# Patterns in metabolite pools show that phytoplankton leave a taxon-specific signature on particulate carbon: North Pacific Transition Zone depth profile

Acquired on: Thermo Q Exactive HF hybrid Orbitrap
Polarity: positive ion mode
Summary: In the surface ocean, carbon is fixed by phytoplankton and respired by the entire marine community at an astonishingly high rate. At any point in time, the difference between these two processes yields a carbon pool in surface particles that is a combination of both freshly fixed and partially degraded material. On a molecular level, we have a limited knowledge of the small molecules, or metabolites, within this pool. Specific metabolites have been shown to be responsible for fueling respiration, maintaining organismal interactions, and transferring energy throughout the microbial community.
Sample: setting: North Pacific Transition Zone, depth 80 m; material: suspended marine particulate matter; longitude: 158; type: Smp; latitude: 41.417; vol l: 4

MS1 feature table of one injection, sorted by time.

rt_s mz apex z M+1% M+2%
663 872.575 1.5e5 - - -
663 397.044 1.2e5 - - -
663 603.016 1.1e5 - - -
663 452.045 9.5e4 - - -
663 73.035 9.1e4 - - -
663 390.054 8.9e4 - - -
663 293.931 7.0e4 - - -
663 488.970 6.9e4 - - -
663 604.564 5.1e4 - - -
663 362.555 5.1e4 - - -
663 793.572 4.6e4 - - -
663 493.015 4.6e4 - - -
663 437.016 3.8e4 - - -
663 396.045 3.1e4 - - -
663 495.063 2.5e5 - - -
663 760.028 1.9e5 - - -
663 761.027 1.7e5 - - -
663 367.547 1.7e5 - - -
663 289.041 1.6e5 - - -
663 363.553 1.5e5 - - -
663 359.508 1.4e5 - - -
663 763.024 1.4e5 1 55 -
663 579.559 1.2e5 - - -
663 505.048 1.1e5 - - -
663 500.054 1.1e5 - - -
663 498.058 9.2e4 - - -
663 739.568 8.8e4 - - -
663 309.551 8.2e4 - - -
663 740.567 8.0e4 - - -
663 738.570 7.3e4 - - -
663 361.505 7.1e4 - - -
663 90.061 6.0e4 - - -
663 445.554 5.9e4 - - -
663 502.051 5.9e4 - - -
663 742.563 5.4e4 - - -
663 601.518 4.7e4 - - -
663 718.022 3.8e4 - - -
663 685.565 3.5e4 - - -
664 554.556 2.2e5 - - -
664 550.562 1.3e5 - - -
664 880.064 6.3e4 - - -
664 446.552 4.8e4 - - -
665 111.068 1.3e5 - - -
666 176.092 1.0e5 - - -
666 263.932 9.3e4 - - -
666 277.906 6.4e4 - - -
666 192.046 3.9e4 - - -
666 279.903 3.9e4 - - -
667 90.055 1.7e5 - - -
667 275.956 1.5e5 - - -
667 261.984 1.2e5 - - -
667 198.965 9.9e4 - - -
667 216.963 9.9e4 - - -
667 262.950 9.1e4 - - -
667 279.950 8.6e4 - - -
667 245.113 8.4e4 - - -
667 197.096 6.9e4 - - -
667 200.962 5.9e4 - - -
667 133.074 4.7e4 - - -
667 295.928 4.5e4 - - -
667 163.030 4.4e4 - - -
667 114.066 3.6e4 - - -
667 91.030 3.2e4 - - -
668 161.014 2.3e5 - - -
668 156.077 1.7e5 - - -
668 241.025 1.5e5 - - -
668 244.984 1.2e5 - - -
668 161.033 1.2e5 - - -
668 193.053 1.1e5 - - -
668 256.987 1.0e5 - - -
668 260.953 8.7e4 - - -
668 218.960 8.6e4 - - -
668 145.001 8.0e4 - - -
668 84.058 6.6e4 - - -
668 230.096 5.8e4 - - -
668 258.984 5.6e4 - - -
669 286.977 1.5e5 1 27 60
669 230.045 1.3e5 - - -
669 214.974 1.0e5 - - -
669 217.008 7.2e4 - - -
669 216.972 7.1e4 - - -
669 144.102 4.2e4 - - -
669 158.033 3.4e4 - - -
669 144.007 3.4e4 - - -
670 252.144 4.1e4 - - -
670 227.495 3.3e4 - - -
671 130.047 2.2e5 - - -
671 148.043 2.2e5 - - -
671 220.118 1.2e5 - - -
671 280.002 4.9e4 - - -
671 189.087 4.4e4 - - -
672 142.010 6.2e4 - - -
672 234.070 4.0e4 - - -
672 201.064 3.1e4 - - -
673 104.107 9.7e4 - - -
673 105.043 9.4e4 - - -
673 103.087 9.3e4 - - -
673 498.950 8.8e4 - - -
673 82.053 4.6e4 - - -
673 101.026 4.0e4 - - -
673 187.108 3.7e4 - - -
673 197.995 3.6e4 - - -
673 162.103 3.6e4 - - -
674 242.987 1.8e5 1 23 -
674 213.094 7.8e4 - - -
674 180.999 5.4e4 - - -
674 232.119 4.5e4 - - -
674 86.097 4.3e4 - - -
674 134.118 4.3e4 - - -
674 502.914 4.2e4 - - -
674 733.853 3.8e4 - - -
674 447.691 3.7e4 - - -
674 202.108 3.5e4 - - -
674 225.983 3.5e4 - - -
674 158.027 3.4e4 - - -
674 80.027 3.1e4 - - -
674 143.067 1.7e5 - - -
674 63.058 9.7e4 - - -
674 647.884 4.4e4 - - -
674 455.962 3.8e4 - - -
674 222.149 3.4e4 - - -
675 142.007 2.4e5 - - -
675 99.980 7.3e4 - - -
675 160.018 6.9e4 - - -
675 76.076 5.9e4 - - -
675 308.990 5.8e4 - - -
675 280.999 5.3e4 - - -
675 60.082 4.3e4 - - -
675 649.883 4.0e4 - - -
675 354.978 3.9e4 - - -
675 130.123 3.8e4 - - -
675 648.885 3.6e4 - - -
675 732.855 3.1e4 - - -
676 190.107 2.2e5 - - -
676 193.053 9.1e4 - - -
676 440.996 5.1e4 - - -
676 454.960 5.0e4 - - -
676 416.978 4.1e4 - - -
676 273.148 3.6e4 - - -
676 129.077 3.5e4 - - -
677 152.036 2.1e5 - - -
677 206.102 1.4e5 - - -
677 115.060 7.8e4 - - -
677 202.992 6.4e4 - - -
677 353.981 4.6e4 - - -
677 126.035 4.0e4 - - -
677 175.098 3.9e4 - - -
678 198.124 1.3e5 - - -
678 160.097 5.9e4 - - -
678 395.008 4.8e4 - - -
678 180.113 3.6e4 - - -
678 145.076 3.6e4 - - -
678 150.051 3.4e4 - - -
678 480.940 3.2e4 - - -
678 98.060 3.2e4 - - -
679 303.119 1.2e5 - - -
679 250.111 1.1e5 - - -
679 231.134 1.1e5 - - -
679 95.048 6.1e4 - - -
679 134.071 5.7e4 - - -
679 165.008 5.3e4 - - -
679 189.113 4.9e4 - - -
679 159.113 3.9e4 - - -
679 195.088 3.7e4 - - -
679 153.102 3.7e4 - - -
680 184.108 8.5e4 - - -
680 132.066 5.9e4 - - -
680 228.123 5.3e4 - - -
680 500.948 5.2e4 - - -
680 163.526 4.2e4 - - -
680 203.114 3.6e4 - - -
680 169.097 3.1e4 - - -
681 115.059 1.0e5 - - -
681 214.107 8.7e4 - - -
681 396.005 4.9e4 - - -
681 162.103 3.8e4 - - -
681 287.978 3.5e4 - - -
681 173.129 3.1e4 - - -
682 166.082 1.1e5 - - -
682 626.910 3.6e4 - - -
682 154.980 3.4e4 - - -
682 178.098 3.2e4 - - -
683 140.047 1.3e5 - - -
683 370.234 4.7e4 - - -
683 313.044 3.6e4 - - -
683 208.039 3.5e4 - - -
683 195.011 3.3e4 - - -
683 151.087 6.6e4 - - -
683 108.081 3.6e4 - - -
684 133.105 4.2e4 - - -
684 167.154 3.4e4 - - -
684 85.077 3.3e4 - - -
684 99.092 3.3e4 - - -
685 313.176 7.6e4 - - -
685 171.076 6.9e4 - - -
685 227.495 4.1e4 - - -
685 91.095 3.6e4 - - -
685 179.093 3.3e4 - - -
686 146.092 2.0e5 - - -
686 84.045 1.6e5 - - -
686 210.072 4.1e4 - - -
686 373.962 3.6e4 - - -
686 136.062 3.5e4 - - -
687 277.088 7.1e4 - - -
687 311.068 5.3e4 - - -
687 180.113 4.1e4 - - -
687 284.295 3.8e4 - - -
687 91.030 3.5e4 - - -
688 285.030 5.5e4 - - -
688 273.148 4.3e4 - - -
688 138.103 4.2e4 - - -
688 107.061 4.0e4 - - -
689 239.139 1.8e5 - - -
689 202.108 6.4e4 - - -
689 216.085 4.3e4 - - -
689 74.033 4.1e4 - - -
689 158.027 3.7e4 - - -
690 109.101 4.1e4 - - -
690 126.075 3.8e4 - - -
690 246.134 3.8e4 - - -
690 209.070 3.8e4 - - -
690 373.093 3.8e4 - - -
690 456.884 3.6e4 - - -
691 383.218 1.7e5 - - -
691 133.060 7.0e4 - - -
691 135.048 6.5e4 - - -
691 649.883 3.1e4 - - -
691 173.129 3.1e4 - - -
692 414.990 5.9e4 - - -
693 204.123 8.4e4 - - -
693 127.062 4.5e4 - - -
693 812.138 4.0e4 - - -
693 177.055 3.2e4 - - -
693 85.040 4.4e4 - - -
693 144.077 3.6e4 - - -
693 274.274 3.4e4 - - -
693 122.060 3.4e4 - - -
693 137.082 3.1e4 - - -
694 213.123 1.7e5 - - -
694 214.099 1.5e5 - - -
694 313.143 5.4e4 - - -
694 384.221 4.8e4 - - -
694 119.069 3.3e4 - - -
695 192.138 3.6e4 - - -
695 108.057 3.1e4 - - -
696 168.069 9.5e4 - - -
696 213.094 8.7e4 - - -
696 365.207 6.7e4 - - -
696 379.131 6.2e4 - - -
696 415.107 5.9e4 - - -
696 241.004 4.1e4 - - -
696 180.102 3.2e4 - - -
697 259.031 1.3e5 - - -
697 413.110 1.1e5 - - -
697 115.059 9.6e4 - - -
697 179.074 9.2e4 - - -
697 360.150 6.2e4 - - -
697 116.071 6.0e4 - - -
697 234.077 5.8e4 - - -
697 128.071 4.3e4 - - -
697 193.108 3.6e4 - - -
698 371.187 2.2e5 - - -
698 376.130 7.4e4 - - -
698 89.042 6.2e4 - - -
698 279.159 5.2e4 - - -
698 175.098 4.7e4 - - -
698 114.066 3.4e4 - - -
698 123.394 3.1e4 - - -
699 194.085 1.6e5 - - -
699 216.123 1.3e5 - - -
699 337.153 7.7e4 - - -
699 102.046 7.2e4 - - -
699 377.146 6.8e4 - - -
699 418.159 6.5e4 - - -
699 151.070 6.2e4 - - -
699 145.097 5.4e4 - - -
699 253.077 5.2e4 - - -
699 150.066 4.9e4 - - -
699 138.103 4.3e4 - - -
700 400.244 2.2e5 - - -
700 564.130 8.8e4 - - -
700 111.039 4.0e4 - - -
700 374.195 3.9e4 - - -
700 198.124 3.9e4 - - -
701 234.134 3.6e4 - - -
701 270.279 3.4e4 - - -
703 244.118 4.4e4 - - -
704 165.102 5.2e4 - - -
704 279.019 4.3e4 - - -
705 257.150 7.1e4 - - -
705 401.247 5.4e4 - - -
705 160.012 3.5e4 - - -
705 166.086 3.3e4 - - -
705 271.974 3.3e4 - - -
705 155.107 3.3e4 - - -
706 172.116 1.7e5 - - -
706 148.106 1.1e5 - - -
706 172.181 5.2e4 - - -
706 124.076 4.0e4 - - -
706 130.134 3.4e4 - - -
707 241.155 1.2e5 - - -
707 205.108 3.5e4 - - -
707 192.138 3.4e4 - - -
707 179.126 3.3e4 - - -
707 169.097 3.3e4 - - -
707 141.001 3.1e4 - - -
708 227.498 4.6e4 - - -
708 161.096 3.2e4 - - -
709 106.050 1.6e5 - - -
709 210.072 4.6e4 - - -
709 111.039 4.2e4 - - -
709 145.076 3.9e4 - - -
709 456.958 3.2e4 - - -
710 178.123 2.5e5 - - -
710 181.108 4.2e4 - - -
710 628.909 4.2e4 - - -
710 115.095 3.6e4 - - -
710 195.088 3.5e4 - - -
710 190.098 3.3e4 - - -
711 115.059 1.0e5 - - -
711 87.045 5.3e4 - - -
711 119.084 3.8e4 - - -
712 396.037 3.7e4 - - -
712 114.055 3.6e4 - - -
713 710.879 3.6e4 - - -
715 227.495 4.6e4 - - -
715 284.295 3.8e4 - - -
715 131.162 3.3e4 - - -
716 587.249 4.0e4 - - -
716 187.108 3.5e4 - - -
716 142.048 3.3e4 - - -
716 316.995 3.1e4 - - -
717 96.064 1.7e5 - - -
717 95.048 9.3e4 - - -
717 266.223 5.2e4 - - -
717 238.989 4.9e4 - - -
717 120.091 4.7e4 - - -
717 127.070 4.3e4 - - -
717 444.867 4.3e4 - - -
717 88.040 4.3e4 - - -
717 93.022 3.8e4 - - -
717 227.024 3.6e4 - - -
717 190.098 3.5e4 - - -
718 339.345 9.8e4 - - -
718 145.061 5.1e4 - - -
718 266.123 4.3e4 - - -
718 223.052 4.0e4 - - -
718 333.081 3.9e4 - - -
718 179.093 3.5e4 - - -
718 152.071 3.4e4 - - -
718 74.033 3.2e4 - - -
718 223.097 3.1e4 - - -
719 207.073 2.5e5 - - -
719 76.040 2.3e5 - - -
719 180.062 1.7e5 - - -
719 238.052 7.9e4 - - -
719 178.098 4.6e4 - - -
719 82.053 4.6e4 - - -
719 384.221 4.4e4 - - -
719 91.095 4.1e4 - - -
719 190.957 4.0e4 - - -
719 312.016 3.1e4 - - -
720 221.088 9.7e4 - - -
721 213.094 8.2e4 - - -
721 85.077 7.7e4 - - -
721 152.039 7.1e4 - - -
721 142.010 4.5e4 - - -
721 396.004 3.8e4 - - -
721 175.087 3.6e4 - - -
721 156.138 3.4e4 - - -
721 91.030 3.3e4 - - -
722 413.996 3.3e4 - - -
723 163.075 5.2e4 - - -
723 96.056 4.8e4 - - -
723 189.062 4.7e4 - - -
723 147.977 3.4e4 - - -
723 455.962 3.4e4 - - -
724 115.060 1.1e5 - - -
724 193.134 7.0e4 - - -
724 153.091 3.2e4 - - -
724 93.045 3.1e4 - - -
725 160.012 3.2e4 - - -
726 115.059 1.0e5 - - -
726 183.073 6.7e4 - - -
726 458.883 3.6e4 - - -
727 208.074 3.4e4 - - -
727 178.098 3.4e4 - - -
728 242.223 7.3e4 - - -
728 228.123 4.0e4 - - -
728 227.499 4.0e4 - - -
728 122.689 3.8e4 - - -
729 176.103 8.0e4 - - -
729 175.098 4.3e4 - - -
729 134.118 3.4e4 - - -
729 133.105 3.4e4 - - -
730 106.087 1.6e5 - - -
730 175.071 1.6e5 - - -
730 183.994 3.5e4 - - -
731 115.059 9.3e4 - - -
731 149.060 6.4e4 - - -
